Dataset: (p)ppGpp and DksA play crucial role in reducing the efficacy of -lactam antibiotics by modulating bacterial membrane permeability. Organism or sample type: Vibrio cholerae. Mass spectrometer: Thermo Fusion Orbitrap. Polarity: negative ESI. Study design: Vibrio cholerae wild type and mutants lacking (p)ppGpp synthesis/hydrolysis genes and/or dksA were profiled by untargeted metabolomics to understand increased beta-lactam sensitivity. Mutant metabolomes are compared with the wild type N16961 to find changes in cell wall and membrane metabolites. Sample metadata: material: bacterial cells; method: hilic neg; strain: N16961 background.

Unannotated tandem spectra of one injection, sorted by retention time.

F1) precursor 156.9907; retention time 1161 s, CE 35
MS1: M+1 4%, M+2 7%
59.014   100

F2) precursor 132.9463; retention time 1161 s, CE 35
55.480   17
55.492   17
55.499   16
59.014   100
64.165   15
81.711   15
85.827   16
89.240   15
101.870   17

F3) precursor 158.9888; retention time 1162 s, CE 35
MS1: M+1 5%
59.014   100
61.018   5

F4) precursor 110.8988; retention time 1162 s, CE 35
54.968   100
62.993   93
66.008   93
87.115   89

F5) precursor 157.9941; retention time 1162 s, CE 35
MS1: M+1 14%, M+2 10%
59.014   100
60.017   26

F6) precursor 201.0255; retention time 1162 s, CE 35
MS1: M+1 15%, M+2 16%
59.014   100
104.983   20
120.841   20
149.986   22
149.998   20
150.005   25
152.116   20
156.061   20
196.073   18

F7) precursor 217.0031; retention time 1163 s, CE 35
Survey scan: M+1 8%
52.178   8
55.144   9
58.239   8
59.014   100
60.525   9
68.522   9
69.783   10
71.005   10
86.452   9
98.344   10
109.716   10
111.233   11
124.754   10
127.471   9
129.599   13
158.524   11
173.542   24
174.992   21

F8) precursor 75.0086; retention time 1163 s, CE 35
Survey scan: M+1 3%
63.858   29
70.657   29
75.008   100

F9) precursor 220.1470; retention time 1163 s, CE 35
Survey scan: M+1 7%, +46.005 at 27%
54.039   17
59.013   27
74.017   18
166.984   41
205.123   55
220.147   100

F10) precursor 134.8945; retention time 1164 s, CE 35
59.013   45
69.065   19
76.014   20
87.006   22
90.983   24
99.925   28
104.114   25
107.036   31
111.031   23
134.894   100

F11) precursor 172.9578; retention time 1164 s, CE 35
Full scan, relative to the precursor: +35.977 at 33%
59.013   35
124.017   30
143.159   28
154.947   100

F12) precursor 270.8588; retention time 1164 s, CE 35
50.024   62
59.013   100
66.989   64
78.904   64
149.974   83
150.006   94
170.919   62
186.116   71

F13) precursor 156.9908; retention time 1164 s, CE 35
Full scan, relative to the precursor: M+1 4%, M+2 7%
59.014   100

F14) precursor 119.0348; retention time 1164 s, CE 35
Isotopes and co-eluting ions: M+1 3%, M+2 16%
59.014   100

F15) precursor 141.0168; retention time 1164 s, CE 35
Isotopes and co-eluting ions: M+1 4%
59.014   100

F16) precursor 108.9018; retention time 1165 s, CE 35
66.004   65
72.424   100
92.584   70
93.640   69

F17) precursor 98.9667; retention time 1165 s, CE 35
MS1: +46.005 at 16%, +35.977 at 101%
53.277   25
57.992   20
59.013   42
60.993   100
64.769   25
67.156   21
72.547   22
77.415   27
81.268   26
84.790   23
94.485   20
95.405   27

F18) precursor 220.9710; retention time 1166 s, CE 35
53.073   33
59.013   100
73.093   38
148.052   36
166.983   81

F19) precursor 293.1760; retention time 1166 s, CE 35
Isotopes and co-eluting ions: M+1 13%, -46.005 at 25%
66.070   12
96.960   72
188.943   11
220.146   48
221.154   73
230.737   12
236.105   46
293.179   100

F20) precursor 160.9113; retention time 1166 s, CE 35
59.013   100
86.956   31
122.986   31
149.931   40
149.998   40
150.016   35

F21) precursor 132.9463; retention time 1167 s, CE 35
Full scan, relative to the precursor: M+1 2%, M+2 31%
51.842   18
53.374   16
57.020   17
59.014   100
69.479   20
105.662   19
119.388   18

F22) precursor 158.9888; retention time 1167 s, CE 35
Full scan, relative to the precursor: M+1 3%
59.014   100
61.018   5

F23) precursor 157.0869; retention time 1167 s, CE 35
59.014   100

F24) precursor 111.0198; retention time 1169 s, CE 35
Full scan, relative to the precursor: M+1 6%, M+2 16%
51.643   43
54.189   37
58.274   36
66.827   34
94.293   38
95.302   36
111.020   100

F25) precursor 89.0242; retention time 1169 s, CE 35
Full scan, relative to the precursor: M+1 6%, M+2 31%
57.931   48
59.013   71
60.075   49
60.927   49
84.957   53
89.024   100

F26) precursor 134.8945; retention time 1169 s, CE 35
55.916   17
59.013   50
65.014   26
69.051   18
99.925   39
134.894   100

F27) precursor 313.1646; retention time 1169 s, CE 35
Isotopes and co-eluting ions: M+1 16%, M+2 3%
61.902   9
126.046   9
184.015   21
185.008   50
185.015   10
186.015   12
253.218   23
313.161   100

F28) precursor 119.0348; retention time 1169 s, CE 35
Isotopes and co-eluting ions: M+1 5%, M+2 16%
59.014   100

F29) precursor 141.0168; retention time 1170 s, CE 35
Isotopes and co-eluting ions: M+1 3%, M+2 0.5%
59.014   100

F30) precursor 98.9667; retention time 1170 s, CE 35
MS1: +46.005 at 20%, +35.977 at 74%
58.149   31
58.807   31
59.013   42
60.993   100

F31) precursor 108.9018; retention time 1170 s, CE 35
64.059   51
67.030   100
89.992   46

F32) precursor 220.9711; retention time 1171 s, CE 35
59.013   67
127.959   29
146.140   32
148.052   28
166.983   100

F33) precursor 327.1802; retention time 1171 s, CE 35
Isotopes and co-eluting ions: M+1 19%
88.959   11
96.063   12
123.890   12
149.973   14
149.998   17
183.050   10
185.007   36
186.015   12
188.107   13
207.050   10
211.047   10
215.111   10
327.181   100

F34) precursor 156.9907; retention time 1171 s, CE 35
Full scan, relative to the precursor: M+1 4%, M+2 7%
59.014   100

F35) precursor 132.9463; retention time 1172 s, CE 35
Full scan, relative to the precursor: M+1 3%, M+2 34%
50.958   15
51.019   14
59.014   100
64.894   15
69.921   13
118.107   15

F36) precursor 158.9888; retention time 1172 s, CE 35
59.014   100
61.018   5

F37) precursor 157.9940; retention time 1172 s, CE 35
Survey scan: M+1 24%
59.014   100
60.017   29

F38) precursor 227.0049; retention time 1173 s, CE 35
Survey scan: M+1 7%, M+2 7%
59.014   100
148.973   9
166.983   28
179.928   4

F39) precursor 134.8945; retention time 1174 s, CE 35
56.025   12
59.013   38
99.925   39
131.005   13
134.894   100

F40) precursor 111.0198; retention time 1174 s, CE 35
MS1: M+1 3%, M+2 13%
62.055   68
85.061   63
111.020   100

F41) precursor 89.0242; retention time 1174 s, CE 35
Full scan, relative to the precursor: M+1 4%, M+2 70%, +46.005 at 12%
51.222   44
52.911   40
60.640   45
89.024   100

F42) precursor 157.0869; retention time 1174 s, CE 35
59.014   100

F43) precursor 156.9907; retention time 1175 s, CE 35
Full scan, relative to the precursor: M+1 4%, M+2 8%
59.014   100

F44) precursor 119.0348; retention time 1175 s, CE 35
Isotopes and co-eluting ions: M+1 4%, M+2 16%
59.014   100

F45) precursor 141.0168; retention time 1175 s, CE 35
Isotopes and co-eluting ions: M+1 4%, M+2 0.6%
59.014   100

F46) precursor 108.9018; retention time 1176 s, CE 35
63.089   66
67.030   100
83.965   60

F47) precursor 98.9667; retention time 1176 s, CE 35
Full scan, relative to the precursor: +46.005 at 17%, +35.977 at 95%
60.993   100
63.207   20

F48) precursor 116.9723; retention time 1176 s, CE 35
59.013   75
61.961   31
75.008   49
99.925   100

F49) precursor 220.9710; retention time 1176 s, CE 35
59.013   100
68.007   40
140.851   39
149.997   69
150.004   52
166.983   95
174.845   48
192.918   41
217.983   40

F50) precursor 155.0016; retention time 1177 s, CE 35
59.014   100

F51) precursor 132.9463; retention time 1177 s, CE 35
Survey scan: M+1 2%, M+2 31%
54.651   20
59.014   100
76.987   17
81.018   19
97.757   17
113.420   17
113.793   18
116.192   18

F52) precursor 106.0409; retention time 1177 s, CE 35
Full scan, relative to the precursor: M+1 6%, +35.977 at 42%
59.014   100
60.017   20
65.014   18
106.041   14

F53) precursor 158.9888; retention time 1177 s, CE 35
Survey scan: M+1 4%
59.014   100
61.018   4

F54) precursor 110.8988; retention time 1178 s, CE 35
55.016   100
58.952   100
61.908   97

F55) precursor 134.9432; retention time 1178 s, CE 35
59.013   53
63.935   22
99.925   100

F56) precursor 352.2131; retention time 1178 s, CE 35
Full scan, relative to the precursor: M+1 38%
59.013   77
97.855   15
163.859   16
176.099   14
221.155   93
235.121   100
249.836   18

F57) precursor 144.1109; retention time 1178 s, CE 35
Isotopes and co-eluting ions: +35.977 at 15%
61.027   54
61.988   100
81.022   51
106.061   54

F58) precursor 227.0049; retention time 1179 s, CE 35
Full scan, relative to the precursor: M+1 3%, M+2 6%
59.014   100
148.973   10
166.983   18

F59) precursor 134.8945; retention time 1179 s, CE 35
59.013   19
68.101   10
70.080   11
70.897   11
90.974   12
99.925   38
107.036   17
125.875   12
134.894   100

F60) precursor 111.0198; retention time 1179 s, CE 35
83.375   50
85.667   52
111.020   100

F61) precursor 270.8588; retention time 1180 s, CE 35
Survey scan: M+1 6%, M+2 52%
53.029   49
58.914   58
59.014   100
79.982   69
107.136   60
121.944   58
140.955   53
230.140   58

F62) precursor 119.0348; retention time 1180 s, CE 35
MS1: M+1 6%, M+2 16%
59.014   100

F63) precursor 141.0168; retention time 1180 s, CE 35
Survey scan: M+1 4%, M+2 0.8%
59.014   100
